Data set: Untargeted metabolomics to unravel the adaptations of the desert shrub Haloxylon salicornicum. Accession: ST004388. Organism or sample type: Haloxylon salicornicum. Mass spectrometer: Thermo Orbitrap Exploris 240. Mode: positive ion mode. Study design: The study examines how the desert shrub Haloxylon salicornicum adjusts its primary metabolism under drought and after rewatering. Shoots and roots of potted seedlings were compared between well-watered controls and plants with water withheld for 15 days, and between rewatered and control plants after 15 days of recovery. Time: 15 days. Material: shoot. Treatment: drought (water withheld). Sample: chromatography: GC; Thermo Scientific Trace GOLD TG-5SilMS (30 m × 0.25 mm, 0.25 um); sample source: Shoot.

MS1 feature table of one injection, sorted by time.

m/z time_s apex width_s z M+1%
46.995 519 1.9e7 1 - -
43.000 519 1.2e7 1 - -
148.066 519 1.2e7 1 - -
44.979 519 1.2e7 1 - -
143.053 519 1.2e7 1 1 6
83.031 519 2.1e7 1 - -
46.995 519 1.9e7 1 - -
43.054 520 2.0e7 0 - -
57.070 520 5.3e7 0 - -
41.039 520 2.8e7 0 - -
56.062 520 2.1e7 1 1 3
39.023 521 1.1e7 1 1 4
55.054 521 3.8e7 1 1 4
69.070 521 2.1e7 1 1 6
41.039 521 4.8e7 1 1 3
85.101 521 2.7e7 1 1 7
56.062 521 2.3e7 1 1 3
70.078 521 1.7e7 1 - -
39.023 521 1.1e7 0 1 4
83.086 521 1.0e7 1 1 7
71.086 521 6.8e7 1 - -
43.054 521 6.6e7 1 1 4
86.042 521 1.2e7 0 - -
86.042 521 1.8e7 0 - -
100.058 522 3.5e7 1 1 4
86.042 522 2.1e7 1 1 4
61.011 522 1.7e7 1 - -
59.031 522 6.5e7 1 1 2
276.127 522 1.1e7 1 1 25
248.132 522 6.6e7 1 1 21
175.113 522 3.3e7 1 - -
176.110 522 2.2e7 1 1 8
91.058 522 2.0e7 1 - -
133.050 522 1.9e7 1 - -
104.053 522 1.8e7 1 1 4
75.026 522 6.9e7 2 - -
45.016 522 3.2e7 1 - -
167.056 522 2.3e7 1 - -
150.045 522 2.1e7 1 1 7
74.046 522 1.8e7 1 - -
151.042 522 1.8e7 1 1 3
147.066 522 5.8e7 1 1 5
151.024 522 1.2e7 2 - -
75.044 522 1.0e7 1 - -
145.105 522 1.5e7 1 1 6
45.016 527 1.7e7 0 - -
150.044 528 4.4e7 1 1 7
129.037 528 3.6e7 1 1 5
151.042 528 3.3e7 1 - -
45.016 528 2.6e7 1 - -
46.995 528 2.0e7 1 - -
61.011 528 1.9e7 1 1 2
148.066 528 1.2e7 1 - -
151.024 528 1.8e7 1 - -
55.018 528 1.4e7 1 - -
74.046 528 1.3e7 1 1 6
172.055 528 9.4e6 1 - -
167.056 528 4.7e7 1 - -
59.031 528 1.3e7 0 1 3
91.057 528 1.3e7 1 1 4
59.031 528 1.4e7 1 1 3
174.113 529 4.6e7 1 - -
73.047 533 2.1e7 0 - -
73.047 534 7.0e7 2 1 3
92.992 535 1.7e7 1 1 2
151.024 535 1.2e7 1 - -
315.048 535 5.2e7 1 1 23
149.045 535 2.6e7 4 - -
45.016 540 2.7e7 0 - -
46.995 540 1.0e7 1 - -
75.044 540 3.1e7 1 - -
59.031 540 5.4e7 1 - -
45.016 540 6.9e7 1 1 1
61.011 540 3.5e7 1 - -
43.000 540 1.5e7 1 - -
101.042 540 1.5e7 1 - -
117.037 540 6.5e7 1 1 4
59.031 540 5.9e7 0 1 3
89.042 540 3.5e7 1 1 4
130.045 540 3.4e7 1 1 4
190.076 540 2.5e7 1 - -
131.034 540 1.8e7 1 - -
103.057 540 1.6e7 1 1 7
191.073 540 1.4e7 1 1 10
177.040 540 1.1e7 2 - -
150.045 541 5.7e7 1 1 7
102.050 541 1.1e7 1 - -
74.046 541 5.6e7 1 - -
151.042 541 4.3e7 1 - -
205.108 541 2.5e7 1 1 15
148.065 541 1.4e7 1 1 11
175.061 541 1.1e7 1 - -
45.016 541 7.3e7 1 - -
167.056 541 5.5e7 1 - -
133.014 541 4.6e7 1 - -
133.050 541 2.8e7 1 - -
46.995 541 2.0e7 1 - -
217.071 541 1.7e7 1 - -
169.035 541 1.5e7 1 - -
153.021 541 9.7e6 1 - -
